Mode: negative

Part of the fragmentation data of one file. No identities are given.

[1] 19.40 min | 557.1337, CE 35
254.981   0.038
381.101   1.000
382.104   0.136
477.176   0.663
478.179   0.134

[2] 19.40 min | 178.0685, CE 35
134.008   1.000

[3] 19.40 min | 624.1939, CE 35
448.161   1.000
449.164   0.154

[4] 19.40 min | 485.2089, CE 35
165.068   0.044
175.038   0.096
201.108   0.038
218.112   0.080
233.137   0.318
234.141   0.036
235.117   0.034
250.142   0.125
265.166   0.290
266.170   0.037
277.131   0.109
309.160   1.000
310.164   0.145
467.196   0.048

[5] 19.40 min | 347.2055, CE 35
113.036   0.716
114.039   0.034
129.033   0.141
153.144   0.059
155.087   0.058
157.030   0.342
171.156   0.169
175.042   0.123
237.173   0.067
255.185   0.044
267.114   0.046
267.994   0.033
271.183   0.115
273.198   0.067
287.178   0.577
288.182   0.104
290.053   0.047
291.084   0.047
319.147   0.039
329.193   1.000
329.227   0.056
330.196   0.163

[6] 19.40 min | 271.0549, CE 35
191.090   1.000
192.094   0.107

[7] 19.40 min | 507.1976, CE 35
316.124   0.258
317.128   0.038
331.149   1.000
332.153   0.127

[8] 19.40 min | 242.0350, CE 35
79.964   0.689
80.972   0.422
147.045   0.032
153.044   0.042
161.075   0.031
162.070   1.000
163.042   0.046
163.054   0.037
163.074   0.091
163.091   0.302
174.972   0.042
178.067   0.041
181.139   0.128
183.119   0.090
199.152   0.155
225.133   0.064
227.010   0.289

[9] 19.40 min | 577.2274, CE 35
333.207   0.273
334.210   0.057
401.123   0.040
401.194   0.509
402.197   0.085
440.889   0.082
458.087   0.038
508.815   0.165
508.875   0.047
509.239   1.000
510.242   0.179
531.080   0.032
531.221   0.139
532.028   0.127

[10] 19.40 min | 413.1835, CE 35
175.041   0.038
177.057   0.384
191.125   0.292
192.129   0.032
235.119   0.040
345.187   1.000
346.191   0.159
395.171   0.378
396.174   0.039

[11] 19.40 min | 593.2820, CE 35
187.007   0.092
415.233   1.000
416.138   0.053
416.236   0.123
417.140   0.094
431.228   0.033
525.232   0.057
525.270   0.060
547.078   0.043
547.215   0.037
575.270   0.337
576.274   0.060

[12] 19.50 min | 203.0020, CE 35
79.869   0.031
79.912   0.041
80.883   0.115
123.034   1.000

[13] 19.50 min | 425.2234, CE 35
219.150   0.234
263.102   1.000
264.038   0.033
264.131   0.035

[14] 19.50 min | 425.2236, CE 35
219.181   0.235
263.103   1.000
264.041   0.036
264.050   0.036

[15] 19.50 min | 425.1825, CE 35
219.155   0.218
263.093   1.000
264.029   0.033
264.166   0.035

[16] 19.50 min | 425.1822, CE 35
219.126   0.224
263.079   1.000
264.087   0.034
264.156   0.033

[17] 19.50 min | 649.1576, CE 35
187.007   0.731
188.010   0.035
257.129   0.035
345.108   0.045
439.159   0.117
461.142   1.000
462.145   0.150
472.148   0.045
473.146   0.403
474.146   0.040
474.177   0.036
529.207   0.050
530.016   0.050
536.146   0.380
537.150   0.070
537.233   0.089
541.099   0.144
581.070   0.041
581.221   0.049
581.261   0.075
603.201   0.054
603.247   0.036

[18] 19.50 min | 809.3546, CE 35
397.180   0.129
411.161   1.000
412.164   0.138

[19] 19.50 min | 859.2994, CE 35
461.142   1.000
462.145   0.123

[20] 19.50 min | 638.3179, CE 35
462.285   1.000
463.289   0.177
576.317   0.115
577.320   0.030
620.307   0.135
621.311   0.031

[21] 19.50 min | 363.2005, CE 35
113.035   0.258
129.031   0.040
139.016   0.046
157.029   0.087
175.042   0.166
187.152   1.000
188.155   0.082
229.166   0.034
291.060   0.031
301.194   0.265
302.197   0.041
303.173   0.049
319.094   0.041
319.206   0.065
345.188   0.440
346.191   0.047

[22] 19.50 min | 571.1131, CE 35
171.946   0.050
245.947   0.104
281.118   0.030
410.045   0.047
473.145   1.000
474.148   0.183
527.064   0.065
528.072   0.391

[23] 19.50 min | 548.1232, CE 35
175.024   0.605
177.055   0.090
187.007   0.090
209.892   0.092
312.069   1.000
313.073   0.135
325.903   0.209
371.243   0.487
372.112   0.121
372.247   0.135
373.093   0.094
414.007   0.375
444.111   0.103
468.071   0.076
479.228   0.156
481.243   0.432
488.007   0.448
489.012   0.082
529.263   0.256
530.112   0.403
530.301   0.100
531.116   0.078

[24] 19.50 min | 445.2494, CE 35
175.038   0.050
175.043   0.130
193.050   0.046
193.055   0.124
269.198   0.375
269.203   1.000
270.202   0.048
270.206   0.129
365.035   0.040
387.110   0.050
387.203   0.038
427.236   0.033

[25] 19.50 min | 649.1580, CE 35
187.006   0.833
188.010   0.042
439.161   0.122
461.142   1.000
462.146   0.171
541.099   0.154

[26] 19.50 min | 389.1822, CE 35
113.035   0.512
169.139   0.068
175.041   0.751
176.045   0.044
193.054   0.912
194.057   0.034
213.133   1.000
213.170   0.033
214.137   0.088
269.175   0.035
290.052   0.033
343.107   0.099
344.113   0.038
344.248   0.044
361.094   0.170
370.266   0.034
371.279   0.035

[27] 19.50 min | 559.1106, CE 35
383.078   0.031
439.160   0.302
440.164   0.052
461.142   1.000
462.146   0.172

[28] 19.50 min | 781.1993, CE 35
341.154   0.059
429.133   0.126
605.165   1.000
606.169   0.187

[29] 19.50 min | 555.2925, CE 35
465.251   0.040
477.253   0.051
495.265   0.550
496.268   0.122
507.266   0.085
519.267   0.031
525.278   1.000
526.282   0.207
537.279   0.743
538.282   0.170

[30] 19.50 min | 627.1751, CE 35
187.007   0.149
325.903   0.041
450.169   0.044
451.071   0.085
451.269   0.033
452.192   0.129
514.164   1.000
515.168   0.185
551.216   0.081
560.059   0.130
581.229   0.162
582.231   0.041
599.237   0.617
600.240   0.100

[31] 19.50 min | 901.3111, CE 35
461.142   1.000
462.145   0.121

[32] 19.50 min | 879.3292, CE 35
439.160   1.000
440.164   0.122
461.142   0.048
493.080   0.035
668.104   0.041
703.224   0.101

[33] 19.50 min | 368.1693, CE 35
113.034   1.000
114.037   0.035
175.041   0.814
192.120   0.103
193.053   0.044
193.068   0.035
193.105   0.059
277.234   0.073
287.980   0.045
288.151   0.046
289.099   0.068
289.135   0.089
324.108   0.037
325.140   0.031
331.223   0.048
349.234   0.096
351.251   0.050

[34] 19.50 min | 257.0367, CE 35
177.072   1.000
178.076   0.103
221.863   0.039
231.122   0.165

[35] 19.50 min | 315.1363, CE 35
85.035   0.052
95.020   0.096
103.011   0.032
113.033   1.000
114.036   0.035
139.087   0.326
165.178   0.115
175.039   0.563
185.116   0.116
193.051   0.873
194.055   0.041
235.081   0.062
239.186   0.040
279.184   0.031
297.160   0.072
297.196   0.213

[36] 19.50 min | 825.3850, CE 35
383.198   0.072
397.180   0.054
405.209   0.037
427.164   0.161
427.192   1.000
428.196   0.134
603.214   0.047
649.270   0.103

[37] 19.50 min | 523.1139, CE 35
347.186   0.044
477.107   1.000
478.111   0.174

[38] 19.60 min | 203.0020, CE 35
79.898   0.146
123.077   1.000

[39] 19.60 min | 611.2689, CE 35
407.280   0.034
543.280   0.070
565.262   1.000
566.265   0.213

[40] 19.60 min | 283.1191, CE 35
203.066   0.036
204.070   0.034
205.045   0.030
239.122   1.000
241.128   0.030
257.063   0.041

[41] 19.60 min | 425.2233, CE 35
219.146   0.223
263.084   1.000
264.074   0.033

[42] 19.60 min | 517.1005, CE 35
294.974   0.285
341.067   1.000
341.100   0.033
341.196   0.048
342.071   0.099
397.150   0.070
497.103   0.048

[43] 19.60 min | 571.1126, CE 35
171.945   0.035
187.007   0.179
245.946   0.064
273.884   0.035
385.020   0.037
394.099   0.053
394.205   0.342
395.117   0.154
395.207   0.140
395.241   0.032
473.144   1.000
474.148   0.167
490.175   0.047
490.280   0.051
491.192   0.116
503.046   0.040
506.275   0.122
507.279   0.049
527.066   0.047
527.323   0.091
528.072   0.244
553.263   0.038

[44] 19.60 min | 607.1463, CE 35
187.007   0.683
188.010   0.035
269.010   0.106
323.020   0.093
343.010   0.081
385.020   0.528
386.022   0.041
397.004   0.032
397.150   0.111
405.264   0.052
431.114   1.000
431.182   0.037
432.118   0.152
487.148   0.039
539.249   0.207
540.253   0.045
561.061   0.041
561.231   0.191
562.233   0.042
567.237   0.040

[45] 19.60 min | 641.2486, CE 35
259.181   0.570
299.140   0.159
338.087   0.314
463.288   0.154
464.218   0.336
464.293   0.392
464.985   0.131
465.220   0.247
466.188   0.171
466.234   0.428
475.171   0.899
528.143   0.649
529.148   0.175
543.280   1.000
544.285   0.146
561.244   0.189
563.154   0.255
596.194   0.404
597.273   0.199
623.180   0.170
623.245   0.143
624.256   0.363

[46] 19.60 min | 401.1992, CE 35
113.032   0.295
157.026   0.089
175.038   0.754
193.051   0.194
225.132   1.000
225.168   0.154
226.135   0.092
269.129   0.079
315.191   0.076
323.145   0.176
324.148   0.071
339.175   0.221
339.211   0.145
365.228   0.242
371.185   0.913
372.189   0.165
383.168   0.608
383.205   0.183
383.240   0.364
384.171   0.081
386.174   0.308
401.199   0.085

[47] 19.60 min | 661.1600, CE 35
187.007   0.602
325.903   0.054
473.144   0.386
474.147   0.047
484.268   0.180
485.271   0.055
526.058   0.099
540.253   0.067
541.091   0.088
541.265   1.000
542.268   0.200
563.072   0.039
563.285   0.046
571.313   0.288
583.312   0.036
594.044   0.425
600.278   0.116
601.326   0.048
607.314   0.047
615.017   0.045
642.289   0.051
643.207   0.032

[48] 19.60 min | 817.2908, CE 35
397.150   0.120
419.132   0.236
437.143   0.063
465.225   0.313
466.229   0.070
595.164   0.181
641.257   1.000
642.261   0.191

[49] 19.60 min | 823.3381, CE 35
411.164   1.000
412.168   0.150

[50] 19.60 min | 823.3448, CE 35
411.171   1.000
412.174   0.145
433.154   0.039

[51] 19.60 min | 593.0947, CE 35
473.145   1.000
474.148   0.181

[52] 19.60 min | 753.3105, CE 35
414.214   0.081
464.218   0.196
465.222   0.035
543.280   0.036
622.240   0.035
640.250   1.000
641.253   0.213
735.299   0.049

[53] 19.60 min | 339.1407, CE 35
95.023   0.042
113.035   1.000
114.038   0.035
175.041   0.437
321.128   0.091

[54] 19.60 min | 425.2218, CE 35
219.160   0.383
220.164   0.055
263.154   1.000
264.158   0.152

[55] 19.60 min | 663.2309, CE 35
543.280   1.000
544.284   0.204
596.192   0.034

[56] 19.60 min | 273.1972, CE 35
99.091   0.151
111.092   0.753
113.072   0.096
113.108   0.093
127.089   0.101
129.105   1.000
149.075   0.081
153.107   0.098
155.086   0.468
157.138   0.180
173.135   0.814
175.166   0.225
193.069   0.725
193.105   0.192
193.178   0.477
209.175   0.176
211.191   0.377
213.170   0.086
227.187   0.074
229.203   0.543
255.185   0.786
256.188   0.090

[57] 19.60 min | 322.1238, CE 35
85.037   0.041
95.023   0.115
99.018   0.046
113.035   1.000
114.038   0.036
124.019   0.040
129.031   0.033
146.075   0.472
147.078   0.035
157.029   0.037
175.041   0.382
192.132   0.036
243.089   0.052
250.136   0.082
260.117   0.151
304.111   0.130

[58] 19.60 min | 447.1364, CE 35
175.043   0.143
271.088   1.000
271.182   0.039
272.092   0.120
429.124   0.052

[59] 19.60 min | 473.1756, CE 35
175.043   0.178
193.055   0.034
297.106   0.044
297.127   1.000
297.200   0.043
298.131   0.112

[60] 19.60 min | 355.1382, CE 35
95.024   0.067
113.036   1.000
114.039   0.038
175.042   0.756
179.089   0.206
193.054   0.141
275.119   0.047
286.982   0.194
311.069   0.045
329.101   0.041
337.199   0.036

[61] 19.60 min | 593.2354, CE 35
175.024   0.049
187.007   0.056
249.061   0.049
259.181   0.348
289.056   0.234
291.171   0.508
292.174   0.057
299.176   0.373
300.180   0.049
301.056   0.142
343.166   0.204
389.208   0.094
399.192   0.061
416.138   0.047
417.203   1.000
418.205   0.139
473.144   0.629
474.144   0.109
525.269   0.088
549.142   0.093
575.223   0.335
576.226   0.051

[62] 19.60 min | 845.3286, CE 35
257.107   0.110
411.171   0.081
433.155   1.000
434.159   0.144

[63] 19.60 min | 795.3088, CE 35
397.150   1.000
398.153   0.131
